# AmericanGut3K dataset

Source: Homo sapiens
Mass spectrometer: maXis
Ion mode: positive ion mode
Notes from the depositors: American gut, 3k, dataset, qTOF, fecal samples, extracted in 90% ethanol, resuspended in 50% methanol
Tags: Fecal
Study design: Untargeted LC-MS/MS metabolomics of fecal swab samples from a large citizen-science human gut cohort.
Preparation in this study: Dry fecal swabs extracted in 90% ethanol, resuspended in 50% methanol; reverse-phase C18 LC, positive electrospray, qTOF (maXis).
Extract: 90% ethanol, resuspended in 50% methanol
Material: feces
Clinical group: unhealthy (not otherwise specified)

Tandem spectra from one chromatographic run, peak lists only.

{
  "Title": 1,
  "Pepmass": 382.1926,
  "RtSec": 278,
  "peak_mz": [81.069, 121.098, 133.104, 161.129, 179.143, 261.144, 321.166, 323.146, 367.271, 382.190],
  "int": [12, 33, 13, 12, 16, 20, 62, 18, 13, 100]
}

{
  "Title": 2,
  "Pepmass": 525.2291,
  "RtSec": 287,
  "peak_mz": [145.099, 146.104, 163.101, 203.143, 345.170, 405.189, 406.188, 465.208, 506.379, 525.230],
  "int": [15, 6, 6, 6, 8, 9, 10, 8, 6, 100]
}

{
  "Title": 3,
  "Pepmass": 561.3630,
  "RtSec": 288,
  "peak_mz": [133.089, 146.094, 159.118, 260.780, 293.992, 378.678, 443.132, 521.310, 535.284, 561.361],
  "int": [8, 9, 8, 9, 12, 9, 8, 10, 12, 100]
}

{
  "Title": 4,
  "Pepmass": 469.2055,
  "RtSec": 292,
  "peak_mz": [91.055, 143.035, 147.117, 148.119, 287.161, 407.208, 408.210, 409.178, 467.222, 469.206],
  "int": [7, 7, 30, 8, 11, 25, 8, 16, 86, 100]
}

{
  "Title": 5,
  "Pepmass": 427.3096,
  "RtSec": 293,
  "peak_mz": [89.060, 171.139, 172.142, 409.278, 410.282, 427.309],
  "int": [3, 100, 12, 15, 4, 4]
}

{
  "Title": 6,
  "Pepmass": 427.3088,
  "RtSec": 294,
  "peak_mz": [127.115, 171.138, 172.142, 409.281, 410.285, 427.313],
  "int": [2, 100, 13, 14, 4, 2]
}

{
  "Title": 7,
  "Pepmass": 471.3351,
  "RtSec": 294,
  "peak_mz": [89.060, 133.087, 171.138, 172.142, 453.306, 454.311, 471.336],
  "int": [3, 3, 100, 11, 15, 5, 5]
}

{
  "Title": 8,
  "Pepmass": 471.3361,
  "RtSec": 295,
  "peak_mz": [89.061, 133.086, 171.139, 172.142, 453.307, 454.312, 471.335],
  "int": [4, 4, 100, 13, 16, 4, 5]
}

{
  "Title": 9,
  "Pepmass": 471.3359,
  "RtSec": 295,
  "peak_mz": [89.060, 133.087, 171.138, 172.142, 453.306, 454.315, 471.333],
  "int": [3, 3, 100, 9, 15, 3, 3]
}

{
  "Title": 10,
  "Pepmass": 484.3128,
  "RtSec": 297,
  "peak_mz": [103.038, 171.138, 172.143, 199.181, 219.137, 361.152, 463.213, 467.282, 482.212, 484.313],
  "int": [5, 100, 11, 2, 2, 2, 2, 6, 4, 18]
}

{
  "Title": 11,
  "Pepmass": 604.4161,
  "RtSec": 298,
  "peak_mz": [89.060, 133.087, 171.138, 172.142, 177.112, 585.384, 586.389, 602.411, 604.417],
  "int": [7, 7, 100, 10, 3, 15, 5, 47, 3]
}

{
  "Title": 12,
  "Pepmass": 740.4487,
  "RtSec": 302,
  "peak_mz": [171.137, 172.140, 391.145, 425.242, 595.333, 692.337, 740.449],
  "int": [4, 4, 2, 2, 3, 2, 100]
}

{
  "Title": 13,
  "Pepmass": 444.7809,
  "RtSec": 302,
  "peak_mz": [95.085, 119.088, 171.138, 221.138, 336.165, 371.175, 427.284, 428.289, 436.263, 443.274],
  "int": [13, 9, 100, 8, 9, 11, 21, 15, 10, 8]
}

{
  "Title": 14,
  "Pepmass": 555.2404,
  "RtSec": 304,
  "peak_mz": [119.085, 173.133, 373.195, 375.181, 433.223, 435.196, 493.236, 495.223, 553.263, 555.241],
  "int": [6, 33, 5, 6, 14, 10, 6, 17, 25, 100]
}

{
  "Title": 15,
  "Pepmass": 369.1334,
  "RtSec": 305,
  "peak_mz": [137.060, 145.029, 149.057, 151.074, 177.056, 245.083, 253.087, 285.112, 367.329, 369.135],
  "int": [9, 30, 10, 10, 100, 27, 12, 53, 25, 60]
}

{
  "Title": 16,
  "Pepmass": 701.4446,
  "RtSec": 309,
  "peak_mz": [325.252, 335.236, 336.241, 353.248, 354.251, 371.257, 372.259, 389.268, 390.274, 406.298],
  "int": [8, 14, 6, 40, 11, 36, 8, 100, 22, 6]
}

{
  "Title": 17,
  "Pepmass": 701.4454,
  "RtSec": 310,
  "peak_mz": [159.117, 335.236, 353.248, 354.249, 371.256, 372.260, 389.268, 390.272, 407.281, 698.311],
  "int": [5, 13, 34, 6, 21, 5, 100, 22, 6, 5]
}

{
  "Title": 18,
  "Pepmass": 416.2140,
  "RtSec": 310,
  "peak_mz": [85.030, 91.052, 117.069, 119.086, 120.089, 135.081, 147.066],
  "int": [3, 3, 2, 100, 10, 12, 2]
}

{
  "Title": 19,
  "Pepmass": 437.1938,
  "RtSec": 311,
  "peak_mz": [89.062, 259.969, 277.006, 391.181, 396.158, 407.161, 412.100, 430.136, 435.258, 437.196],
  "int": [10, 6, 6, 7, 8, 20, 8, 10, 7, 100]
}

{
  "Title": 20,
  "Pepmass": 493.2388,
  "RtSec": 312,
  "peak_mz": [131.088, 187.152, 403.123, 421.131, 427.148, 433.216, 444.151, 448.150, 471.180, 493.239],
  "int": [17, 16, 14, 14, 16, 18, 16, 14, 16, 100]
}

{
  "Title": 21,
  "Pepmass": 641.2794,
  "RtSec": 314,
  "peak_mz": [157.086, 199.147, 259.174, 326.256, 579.270, 581.253, 581.300, 639.301, 639.439, 641.277],
  "int": [8, 23, 8, 8, 14, 21, 9, 29, 10, 100]
}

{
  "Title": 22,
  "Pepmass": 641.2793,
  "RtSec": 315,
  "peak_mz": [166.090, 199.149, 259.173, 400.213, 521.237, 579.280, 581.254, 582.259, 639.298, 641.279],
  "int": [19, 39, 15, 16, 30, 37, 49, 18, 79, 100]
}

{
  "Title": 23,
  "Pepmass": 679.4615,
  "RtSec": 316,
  "peak_mz": [168.004, 199.128, 279.144, 293.217, 306.848, 367.199, 408.218, 496.262, 677.418, 679.460],
  "int": [1, 1, 1, 1, 1, 1, 1, 1, 2, 100]
}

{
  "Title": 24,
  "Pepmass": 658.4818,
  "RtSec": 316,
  "peak_mz": [115.076, 117.092, 175.133, 176.138, 233.175, 291.215, 349.259, 655.337, 656.328, 658.473],
  "int": [20, 100, 52, 12, 36, 12, 11, 13, 12, 15]
}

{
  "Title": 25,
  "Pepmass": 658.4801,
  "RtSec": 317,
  "peak_mz": [115.077, 117.092, 175.135, 176.136, 233.178, 291.213, 349.254, 655.345, 656.338, 656.409],
  "int": [12, 100, 66, 10, 40, 17, 14, 11, 11, 12]
}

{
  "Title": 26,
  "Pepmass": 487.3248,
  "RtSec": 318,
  "peak_mz": [131.086, 149.096, 227.201, 299.256, 353.235, 375.184, 413.257, 419.172, 442.195, 487.326],
  "int": [9, 11, 10, 10, 14, 9, 9, 10, 9, 100]
}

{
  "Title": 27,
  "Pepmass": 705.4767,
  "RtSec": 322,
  "peak_mz": [177.120, 195.133, 207.135, 243.213, 339.260, 355.259, 357.278, 358.285, 371.159, 375.293],
  "int": [10, 8, 9, 7, 8, 12, 100, 48, 9, 12]
}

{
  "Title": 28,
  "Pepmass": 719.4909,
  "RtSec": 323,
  "peak_mz": [133.103, 261.182, 337.248, 355.263, 356.268, 357.281, 358.283, 373.272, 374.275, 405.159],
  "int": [26, 18, 66, 100, 24, 100, 30, 77, 42, 23]
}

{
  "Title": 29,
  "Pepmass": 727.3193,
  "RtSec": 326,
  "peak_mz": [133.067, 185.131, 285.187, 415.270, 605.294, 606.320, 665.315, 667.298, 725.335, 727.313],
  "int": [11, 11, 15, 13, 14, 11, 24, 48, 78, 100]
}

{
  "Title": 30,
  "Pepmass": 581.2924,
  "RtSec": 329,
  "peak_mz": [145.103, 201.163, 341.205, 401.230, 461.253, 521.273, 523.253, 524.265, 579.281, 581.296],
  "int": [18, 21, 12, 16, 15, 37, 21, 13, 16, 100]
}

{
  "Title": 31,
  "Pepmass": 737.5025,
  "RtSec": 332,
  "peak_mz": [147.077, 184.073, 297.187, 319.162, 559.250, 640.400, 679.309, 734.548, 735.488, 737.501],
  "int": [2, 2, 2, 2, 2, 2, 1, 2, 5, 100]
}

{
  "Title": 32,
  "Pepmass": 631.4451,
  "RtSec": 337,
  "peak_mz": [89.060, 133.086, 199.169, 200.173, 463.251, 613.413, 614.421, 631.449],
  "int": [7, 4, 100, 16, 5, 12, 5, 17]
}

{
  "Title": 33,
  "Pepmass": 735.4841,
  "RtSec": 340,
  "peak_mz": [133.086, 159.124, 171.143, 173.135, 199.167, 371.177, 459.290, 732.484, 733.479, 735.483],
  "int": [32, 15, 11, 15, 21, 12, 15, 14, 13, 100]
}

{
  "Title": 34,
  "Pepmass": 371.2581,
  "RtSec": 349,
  "peak_mz": [173.134, 177.060, 177.111, 189.165, 214.104, 215.142, 235.167, 281.182, 353.250, 371.255],
  "int": [7, 11, 8, 15, 8, 8, 7, 8, 27, 100]
}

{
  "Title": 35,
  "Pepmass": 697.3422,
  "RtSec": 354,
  "peak_mz": [398.247, 457.253, 515.305, 577.295, 637.316, 693.435, 694.443, 695.328, 695.363, 697.345],
  "int": [14, 16, 14, 21, 37, 23, 30, 29, 55, 100]
}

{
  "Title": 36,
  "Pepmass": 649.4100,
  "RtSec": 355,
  "peak_mz": [133.083, 144.097, 147.118, 179.125, 233.185, 529.288, 646.413, 647.433, 647.694, 649.416],
  "int": [10, 9, 14, 9, 10, 9, 15, 22, 13, 100]
}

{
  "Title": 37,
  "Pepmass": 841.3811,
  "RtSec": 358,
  "peak_mz": [279.213, 280.211, 459.253, 502.292, 503.291, 721.343, 781.360, 782.359, 839.423, 841.387],
  "int": [10, 8, 10, 13, 7, 12, 24, 9, 23, 100]
}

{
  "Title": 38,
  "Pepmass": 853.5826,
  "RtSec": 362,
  "peak_mz": [89.060, 377.229, 793.355, 849.559, 849.624, 850.560, 850.638, 851.475, 851.550, 853.587],
  "int": [2, 2, 2, 2, 4, 3, 2, 2, 2, 100]
}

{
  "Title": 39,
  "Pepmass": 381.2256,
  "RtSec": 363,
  "peak_mz": [119.084, 137.090, 150.138, 231.065, 261.177, 321.202, 322.209, 341.213, 359.215, 381.227],
  "int": [3, 3, 3, 4, 4, 28, 5, 12, 8, 100]
}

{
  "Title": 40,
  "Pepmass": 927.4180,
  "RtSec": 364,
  "peak_mz": [131.089, 145.102, 305.228, 807.382, 865.408, 867.398, 868.399, 925.444, 925.556, 927.418],
  "int": [5, 6, 7, 7, 7, 17, 7, 24, 9, 100]
}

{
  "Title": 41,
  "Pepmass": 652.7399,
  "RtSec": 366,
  "peak_mz": [89.060, 133.086, 146.095, 177.112, 247.207, 291.230, 407.202, 650.756, 651.089, 652.735],
  "int": [80, 100, 24, 50, 32, 35, 25, 33, 28, 73]
}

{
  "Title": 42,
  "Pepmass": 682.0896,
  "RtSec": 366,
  "peak_mz": [89.060, 133.086, 144.077, 166.094, 177.113, 247.202, 679.415, 680.099, 680.433, 682.087],
  "int": [85, 100, 26, 24, 56, 23, 26, 43, 65, 96]
}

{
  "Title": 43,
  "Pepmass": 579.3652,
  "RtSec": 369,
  "peak_mz": [85.102, 89.060, 121.066, 133.086, 155.102, 177.113, 221.140, 247.204, 291.231, 407.203],
  "int": [30, 74, 31, 100, 25, 57, 29, 20, 21, 21]
}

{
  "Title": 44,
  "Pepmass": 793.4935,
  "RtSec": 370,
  "peak_mz": [89.060, 131.071, 133.087, 177.111, 221.139, 227.201, 247.205, 291.233, 790.998, 791.499],
  "int": [57, 16, 59, 39, 19, 25, 24, 28, 100, 98]
}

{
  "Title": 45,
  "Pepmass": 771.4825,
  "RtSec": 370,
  "peak_mz": [89.060, 133.086, 177.113, 221.137, 227.201, 228.204, 247.207, 265.165, 768.983, 769.486],
  "int": [18, 23, 16, 8, 100, 14, 9, 9, 31, 29]
}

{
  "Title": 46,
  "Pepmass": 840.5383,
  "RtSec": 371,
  "peak_mz": [133.086, 227.201, 228.205, 639.359, 836.580, 837.502, 838.005, 838.509, 839.009, 840.539],
  "int": [2, 3, 2, 3, 2, 15, 15, 8, 3, 100]
}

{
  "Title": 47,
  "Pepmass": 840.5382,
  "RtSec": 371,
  "peak_mz": [89.061, 227.202, 228.205, 639.357, 836.586, 837.503, 838.006, 838.513, 840.537],
  "int": [2, 3, 2, 2, 1, 7, 7, 4, 100]
}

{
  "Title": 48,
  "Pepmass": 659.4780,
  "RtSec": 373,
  "peak_mz": [89.060, 133.087, 177.112, 227.201, 228.205, 463.253, 641.448, 642.450, 659.478],
  "int": [6, 7, 4, 100, 15, 2, 9, 3, 15]
}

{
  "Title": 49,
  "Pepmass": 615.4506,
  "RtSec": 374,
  "peak_mz": [89.060, 133.086, 177.112, 227.201, 228.204, 229.209, 419.227, 597.420, 598.425, 615.451],
  "int": [5, 7, 4, 100, 17, 2, 2, 16, 5, 18]
}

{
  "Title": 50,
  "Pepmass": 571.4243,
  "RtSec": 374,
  "peak_mz": [89.060, 133.086, 177.114, 227.201, 228.204, 229.207, 553.396, 554.400, 571.426],
  "int": [5, 5, 2, 100, 17, 2, 14, 5, 9]
}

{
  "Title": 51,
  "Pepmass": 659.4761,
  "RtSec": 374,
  "peak_mz": [89.060, 133.086, 177.112, 227.201, 228.205, 463.250, 597.419, 641.448, 642.451, 659.478],
  "int": [6, 6, 3, 100, 15, 2, 2, 9, 3, 14]
}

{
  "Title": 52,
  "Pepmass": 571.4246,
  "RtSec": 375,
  "peak_mz": [89.060, 133.086, 177.112, 227.201, 228.204, 553.395, 554.399, 571.425],
  "int": [4, 4, 2, 100, 15, 13, 4, 8]
}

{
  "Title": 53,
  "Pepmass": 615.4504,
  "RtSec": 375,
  "peak_mz": [89.060, 133.087, 227.201, 228.204, 597.421, 598.425, 615.452],
  "int": [4, 6, 100, 16, 9, 3, 10]
}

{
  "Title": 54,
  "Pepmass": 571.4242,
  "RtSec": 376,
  "peak_mz": [89.060, 133.086, 177.112, 227.201, 228.205, 229.207, 553.396, 554.399, 571.425],
  "int": [3, 4, 3, 100, 16, 2, 14, 4, 8]
}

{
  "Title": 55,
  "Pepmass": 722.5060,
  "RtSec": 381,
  "peak_mz": [89.060, 133.085, 177.111, 184.072, 247.207, 291.231, 665.353, 719.492, 720.491, 722.505],
  "int": [21, 34, 18, 12, 18, 32, 36, 17, 12, 100]
}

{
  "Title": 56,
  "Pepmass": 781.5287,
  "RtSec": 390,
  "peak_mz": [89.062, 133.085, 165.097, 177.114, 184.072, 325.271, 777.573, 778.582, 779.419, 781.527],
  "int": [1, 2, 1, 3, 2, 1, 4, 2, 3, 100]
}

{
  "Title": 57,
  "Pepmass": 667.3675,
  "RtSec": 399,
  "peak_mz": [227.203, 325.271, 487.301, 547.327, 607.342, 663.464, 664.469, 665.389, 665.474, 667.368],
  "int": [22, 12, 13, 22, 24, 24, 70, 32, 23, 100]
}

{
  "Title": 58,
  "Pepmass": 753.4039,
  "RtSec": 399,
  "peak_mz": [89.061, 513.321, 573.337, 633.351, 693.389, 749.466, 750.467, 751.428, 751.513, 753.402],
  "int": [5, 9, 8, 6, 18, 7, 13, 28, 44, 100]
}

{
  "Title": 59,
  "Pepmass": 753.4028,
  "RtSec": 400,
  "peak_mz": [453.298, 513.321, 633.355, 693.382, 694.382, 749.469, 750.458, 751.428, 751.513, 753.406],
  "int": [5, 8, 7, 18, 8, 15, 6, 29, 28, 100]
}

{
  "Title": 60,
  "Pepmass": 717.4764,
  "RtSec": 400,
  "peak_mz": [89.063, 147.118, 184.074, 308.268, 308.301, 521.341, 595.348, 714.418, 715.967, 717.476],
  "int": [2, 3, 9, 3, 3, 2, 3, 3, 3, 100]
}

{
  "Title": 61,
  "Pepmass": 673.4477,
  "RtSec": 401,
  "peak_mz": [87.043, 89.064, 146.094, 311.262, 325.261, 431.319, 671.387, 671.445, 671.925, 673.450],
  "int": [3, 4, 4, 3, 3, 4, 3, 5, 5, 100]
}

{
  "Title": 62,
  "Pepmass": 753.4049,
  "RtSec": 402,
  "peak_mz": [513.323, 571.362, 573.342, 633.364, 691.402, 693.387, 694.383, 751.421, 751.521, 753.407],
  "int": [10, 7, 8, 9, 9, 19, 10, 25, 49, 100]
}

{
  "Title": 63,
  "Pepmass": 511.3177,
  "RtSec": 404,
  "peak_mz": [89.059, 117.090, 133.084, 177.111, 227.202, 255.232, 256.235, 327.203, 509.405, 511.318],
  "int": [21, 10, 8, 8, 11, 69, 16, 8, 7, 100]
}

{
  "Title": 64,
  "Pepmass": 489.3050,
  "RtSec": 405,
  "peak_mz": [89.059, 133.087, 177.110, 233.226, 255.232, 256.235, 413.295, 478.309, 487.360, 489.306],
  "int": [7, 5, 4, 2, 41, 7, 4, 2, 100, 61]
}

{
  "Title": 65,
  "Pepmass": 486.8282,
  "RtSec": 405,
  "peak_mz": [81.069, 89.060, 123.120, 133.085, 177.108, 211.203, 255.231, 256.234, 305.248, 485.305],
  "int": [5, 4, 5, 14, 4, 5, 100, 15, 6, 6]
}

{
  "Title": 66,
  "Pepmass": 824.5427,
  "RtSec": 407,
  "peak_mz": [255.232, 256.236, 595.329, 820.597, 824.543],
  "int": [3, 3, 3, 1, 100]
}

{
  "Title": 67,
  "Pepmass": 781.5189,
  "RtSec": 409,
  "peak_mz": [779.513, 781.520],
  "int": [100, 10]
}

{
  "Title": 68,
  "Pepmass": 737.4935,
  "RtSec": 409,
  "peak_mz": [735.487, 737.494],
  "int": [100, 11]
}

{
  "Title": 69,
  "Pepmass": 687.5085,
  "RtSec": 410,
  "peak_mz": [89.060, 133.086, 255.233, 256.236, 257.236, 463.252, 669.477, 670.479, 687.509],
  "int": [4, 5, 100, 18, 2, 3, 7, 2, 15]
}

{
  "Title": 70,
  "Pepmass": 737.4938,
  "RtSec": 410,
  "peak_mz": [735.488, 737.494],
  "int": [100, 10]
}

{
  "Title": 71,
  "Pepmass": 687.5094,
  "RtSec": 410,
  "peak_mz": [89.061, 133.086, 177.113, 255.233, 256.236, 669.479, 670.483, 687.510],
  "int": [4, 4, 2, 100, 19, 11, 4, 23]
}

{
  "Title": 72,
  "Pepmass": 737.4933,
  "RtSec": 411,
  "peak_mz": [735.488, 737.494],
  "int": [100, 10]
}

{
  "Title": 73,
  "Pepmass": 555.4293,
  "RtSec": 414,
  "peak_mz": [89.060, 133.086, 255.232, 256.235, 537.400, 538.401, 555.429],
  "int": [3, 3, 100, 19, 16, 5, 5]
}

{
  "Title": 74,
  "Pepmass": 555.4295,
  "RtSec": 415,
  "peak_mz": [89.060, 133.086, 255.232, 256.236, 257.239, 537.399, 538.404, 555.427],
  "int": [3, 3, 100, 17, 2, 15, 4, 5]
}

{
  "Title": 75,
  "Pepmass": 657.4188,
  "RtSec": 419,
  "peak_mz": [133.083, 145.104, 177.114, 215.128, 227.201, 255.236, 339.246, 503.280, 519.272, 657.417],
  "int": [3, 2, 2, 4, 4, 2, 2, 2, 4, 100]
}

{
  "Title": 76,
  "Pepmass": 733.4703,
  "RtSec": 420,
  "peak_mz": [171.140, 172.141, 184.074, 311.272, 371.295, 589.350, 671.396, 730.400, 730.477, 733.472],
  "int": [6, 6, 8, 5, 2, 3, 4, 2, 2, 100]
}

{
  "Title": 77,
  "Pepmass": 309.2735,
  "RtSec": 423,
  "peak_mz": [97.063, 135.889, 137.132, 165.874, 179.177, 196.874, 220.214, 220.957, 249.228, 307.258],
  "int": [73, 91, 100, 88, 91, 61, 82, 58, 67, 64]
}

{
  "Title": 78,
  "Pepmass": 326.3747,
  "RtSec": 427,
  "peak_mz": [77.005, 95.087, 109.097, 161.096, 186.223, 208.218, 240.268, 271.226, 310.311, 326.378],
  "int": [7, 8, 8, 7, 12, 18, 7, 9, 11, 100]
}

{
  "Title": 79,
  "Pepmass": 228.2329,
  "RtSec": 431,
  "peak_mz": [83.085, 84.082, 97.100, 153.122, 155.109, 173.099, 182.133, 224.146, 228.234],
  "int": [6, 4, 10, 5, 4, 4, 3, 5, 100]
}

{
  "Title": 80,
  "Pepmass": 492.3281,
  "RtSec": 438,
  "peak_mz": [85.101, 89.060, 90.063, 133.084, 166.090, 177.114, 283.265, 284.268, 373.209, 490.395],
  "int": [8, 15, 7, 16, 7, 7, 100, 28, 6, 12]
}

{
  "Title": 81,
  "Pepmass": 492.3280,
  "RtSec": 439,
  "peak_mz": [89.059, 109.100, 133.085, 144.079, 166.092, 177.108, 188.101, 239.238, 283.264, 284.266],
  "int": [10, 6, 7, 11, 6, 8, 6, 5, 100, 20]
}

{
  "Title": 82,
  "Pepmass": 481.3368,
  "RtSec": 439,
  "peak_mz": [87.046, 89.061, 133.086, 134.096, 155.099, 177.111, 221.142, 283.262, 284.266, 443.352],
  "int": [4, 9, 16, 3, 3, 14, 7, 100, 18, 5]
}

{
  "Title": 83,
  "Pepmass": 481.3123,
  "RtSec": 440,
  "peak_mz": [87.044, 89.061, 133.085, 177.112, 221.141, 239.241, 283.265, 284.268, 443.348, 481.308],
  "int": [5, 21, 25, 18, 6, 5, 100, 26, 6, 91]
}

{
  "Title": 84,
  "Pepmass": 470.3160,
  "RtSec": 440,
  "peak_mz": [89.059, 123.114, 133.087, 144.079, 155.108, 177.116, 239.235, 283.264, 284.264, 470.312],
  "int": [7, 5, 5, 5, 5, 6, 8, 100, 13, 22]
}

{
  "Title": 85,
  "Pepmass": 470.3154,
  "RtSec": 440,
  "peak_mz": [85.102, 89.060, 133.089, 166.089, 245.150, 276.153, 283.263, 284.265, 377.213, 411.326],
  "int": [4, 6, 7, 7, 6, 4, 100, 12, 4, 5]
}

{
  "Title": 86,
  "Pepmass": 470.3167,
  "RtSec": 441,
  "peak_mz": [83.080, 85.100, 89.060, 133.088, 188.106, 239.242, 240.242, 283.263, 284.267, 470.323],
  "int": [5, 6, 12, 7, 7, 11, 5, 100, 29, 12]
}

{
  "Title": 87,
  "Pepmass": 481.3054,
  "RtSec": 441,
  "peak_mz": [89.058, 133.084, 177.116, 221.142, 283.265, 284.265, 309.189, 383.324, 461.358, 481.309],
  "int": [4, 5, 5, 4, 17, 14, 3, 4, 4, 100]
}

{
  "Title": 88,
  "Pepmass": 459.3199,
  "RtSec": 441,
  "peak_mz": [89.060, 97.102, 133.086, 177.113, 239.230, 265.165, 283.263, 284.264, 285.270, 457.353],
  "int": [26, 6, 29, 14, 5, 8, 100, 20, 8, 9]
}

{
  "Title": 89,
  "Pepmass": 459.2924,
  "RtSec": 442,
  "peak_mz": [87.046, 89.062, 133.088, 177.110, 190.132, 199.169, 239.240, 283.263, 284.265, 459.293],
  "int": [5, 6, 12, 5, 5, 6, 5, 57, 9, 100]
}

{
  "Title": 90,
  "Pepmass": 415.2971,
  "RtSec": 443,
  "peak_mz": [83.087, 89.061, 102.068, 133.087, 235.245, 239.241, 283.178, 283.264, 284.267, 412.757],
  "int": [45, 18, 15, 19, 19, 18, 12, 100, 20, 13]
}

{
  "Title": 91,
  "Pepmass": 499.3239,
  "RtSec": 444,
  "peak_mz": [85.104, 89.059, 126.099, 161.118, 177.115, 381.297, 381.320, 496.329, 497.348, 499.326],
  "int": [2, 6, 2, 2, 5, 3, 2, 2, 10, 100]
}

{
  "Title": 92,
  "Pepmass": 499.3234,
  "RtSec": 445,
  "peak_mz": [85.101, 89.059, 102.068, 133.086, 177.111, 199.129, 261.265, 309.280, 497.341, 499.325],
  "int": [7, 25, 9, 6, 11, 5, 6, 5, 10, 100]
}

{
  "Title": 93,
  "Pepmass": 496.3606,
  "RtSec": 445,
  "peak_mz": [87.046, 89.061, 124.082, 133.087, 177.117, 199.124, 221.133, 255.231, 309.282, 494.325],
  "int": [58, 31, 32, 55, 52, 31, 34, 53, 100, 30]
}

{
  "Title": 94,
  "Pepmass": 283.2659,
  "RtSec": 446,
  "peak_mz": [83.085, 97.066, 97.102, 111.115, 177.164, 242.249, 242.282, 243.234, 250.251, 283.264],
  "int": [4, 5, 4, 4, 7, 9, 5, 5, 4, 100]
}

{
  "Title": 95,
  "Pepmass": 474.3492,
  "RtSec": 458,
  "peak_mz": [89.061, 111.075, 124.080, 133.086, 155.100, 177.114, 199.127, 221.138, 471.328, 472.326],
  "int": [100, 21, 21, 91, 27, 71, 27, 34, 25, 34]
}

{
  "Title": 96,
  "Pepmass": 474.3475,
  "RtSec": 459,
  "peak_mz": [85.100, 89.060, 133.086, 155.100, 177.112, 243.154, 265.166, 283.262, 309.279, 471.326],
  "int": [21, 53, 100, 27, 77, 22, 21, 32, 24, 24]
}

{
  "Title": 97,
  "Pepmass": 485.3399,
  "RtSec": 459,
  "peak_mz": [89.061, 133.088, 144.078, 166.093, 188.105, 221.137, 373.211, 377.224, 482.360, 483.363],
  "int": [100, 44, 45, 32, 30, 30, 20, 23, 21, 40]
}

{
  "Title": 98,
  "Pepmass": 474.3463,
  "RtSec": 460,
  "peak_mz": [89.060, 123.118, 133.087, 155.095, 177.113, 243.157, 309.279, 310.288, 459.365, 471.381],
  "int": [27, 6, 25, 7, 11, 6, 100, 14, 12, 8]
}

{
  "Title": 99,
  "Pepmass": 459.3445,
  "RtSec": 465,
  "peak_mz": [137.094, 165.092, 166.095, 205.123, 297.274, 309.279, 413.341, 414.346, 441.337, 459.346],
  "int": [8, 100, 11, 9, 24, 30, 27, 10, 44, 42]
}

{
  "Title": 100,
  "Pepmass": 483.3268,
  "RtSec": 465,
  "peak_mz": [125.132, 139.151, 150.140, 175.133, 341.307, 369.349, 393.354, 480.322, 481.354, 483.330],
  "int": [7, 8, 10, 6, 5, 6, 7, 8, 100, 79]
}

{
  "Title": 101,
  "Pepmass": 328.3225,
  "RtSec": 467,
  "peak_mz": [109.102, 186.224, 191.179, 215.192, 275.277, 310.301, 311.310, 326.376, 326.694, 328.324],
  "int": [8, 9, 9, 10, 11, 13, 8, 100, 9, 51]
}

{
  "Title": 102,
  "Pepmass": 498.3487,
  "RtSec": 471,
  "peak_mz": [89.059, 133.086, 155.099, 177.113, 221.137, 311.295, 312.298, 495.323, 495.826, 498.342],
  "int": [19, 23, 6, 16, 6, 100, 20, 11, 7, 8]
}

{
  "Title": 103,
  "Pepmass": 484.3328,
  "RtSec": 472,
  "peak_mz": [83.087, 85.103, 87.045, 95.085, 133.084, 221.136, 311.296, 312.299, 481.258, 481.347],
  "int": [8, 6, 5, 7, 10, 6, 100, 25, 6, 18]
}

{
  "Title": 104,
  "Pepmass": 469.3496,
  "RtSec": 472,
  "peak_mz": [133.086, 146.093, 155.108, 231.212, 311.297, 312.295, 466.338, 466.525, 467.538, 469.351],
  "int": [11, 10, 13, 9, 43, 13, 8, 8, 12, 100]
}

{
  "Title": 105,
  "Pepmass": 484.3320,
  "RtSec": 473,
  "peak_mz": [89.057, 95.088, 133.089, 144.082, 188.102, 210.115, 267.268, 311.294, 312.298, 481.349],
  "int": [6, 7, 8, 4, 8, 7, 8, 100, 24, 8]
}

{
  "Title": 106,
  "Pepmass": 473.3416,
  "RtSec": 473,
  "peak_mz": [87.045, 89.060, 95.086, 109.101, 117.092, 133.084, 177.110, 267.268, 311.294, 312.301],
  "int": [11, 19, 6, 4, 6, 20, 11, 5, 100, 22]
}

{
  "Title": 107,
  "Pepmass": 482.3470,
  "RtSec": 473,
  "peak_mz": [81.069, 115.111, 133.086, 177.113, 239.153, 267.268, 311.294, 312.298, 463.390, 482.351],
  "int": [6, 12, 27, 8, 10, 8, 100, 44, 28, 18]
}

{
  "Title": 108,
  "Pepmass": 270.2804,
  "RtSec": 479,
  "peak_mz": [200.204, 270.278],
  "int": [6, 100]
}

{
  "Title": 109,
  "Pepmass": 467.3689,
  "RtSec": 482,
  "peak_mz": [89.059, 99.082, 121.100, 125.136, 144.078, 149.131, 175.150, 177.119, 433.345, 467.372],
  "int": [4, 6, 5, 4, 6, 5, 5, 6, 4, 100]
}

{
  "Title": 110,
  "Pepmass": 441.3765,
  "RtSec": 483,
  "peak_mz": [189.161, 203.178, 235.171, 304.232, 311.301, 357.178, 423.331, 439.301, 439.508, 441.374],
  "int": [10, 6, 6, 5, 11, 6, 5, 16, 10, 100]
}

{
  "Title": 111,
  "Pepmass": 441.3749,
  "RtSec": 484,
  "peak_mz": [149.100, 191.189, 229.136, 279.236, 283.269, 287.237, 309.259, 311.293, 438.506, 441.370],
  "int": [4, 4, 4, 5, 5, 7, 4, 8, 4, 100]
}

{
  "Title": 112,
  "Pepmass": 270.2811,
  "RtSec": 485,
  "peak_mz": [85.102, 97.101, 113.137, 252.272, 268.310, 270.279],
  "int": [12, 5, 5, 5, 4, 100]
}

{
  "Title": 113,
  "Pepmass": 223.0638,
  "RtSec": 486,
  "peak_mz": [133.010, 155.973, 177.961, 190.995, 198.971, 200.970, 207.032, 209.014, 211.006, 223.062],
  "int": [21, 35, 27, 26, 21, 20, 72, 100, 21, 56]
}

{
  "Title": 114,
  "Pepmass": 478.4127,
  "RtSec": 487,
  "peak_mz": [89.060, 311.294, 312.297, 313.298, 461.381, 462.391],
  "int": [2, 100, 23, 3, 12, 4]
}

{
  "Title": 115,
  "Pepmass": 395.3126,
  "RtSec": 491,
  "peak_mz": [81.070, 161.056, 161.132, 235.206, 281.153, 293.194, 376.360, 393.209, 393.315, 395.317],
  "int": [9, 11, 7, 8, 10, 8, 9, 11, 20, 100]
}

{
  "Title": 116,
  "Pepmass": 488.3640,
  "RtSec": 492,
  "peak_mz": [89.061, 124.082, 133.087, 155.100, 168.108, 175.095, 177.111, 199.124, 221.141, 265.166],
  "int": [100, 31, 71, 22, 11, 11, 51, 25, 13, 14]
}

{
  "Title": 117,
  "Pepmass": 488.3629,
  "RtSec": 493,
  "peak_mz": [80.055, 85.102, 89.060, 102.068, 133.085, 146.097, 155.099, 177.112, 221.138, 228.201],
  "int": [14, 23, 100, 21, 66, 14, 18, 64, 32, 18]
}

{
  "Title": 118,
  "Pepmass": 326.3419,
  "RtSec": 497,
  "peak_mz": [115.057, 135.117, 145.050, 173.127, 216.099, 221.138, 284.171, 284.293, 324.319, 326.344],
  "int": [8, 9, 8, 10, 9, 9, 10, 15, 8, 100]
}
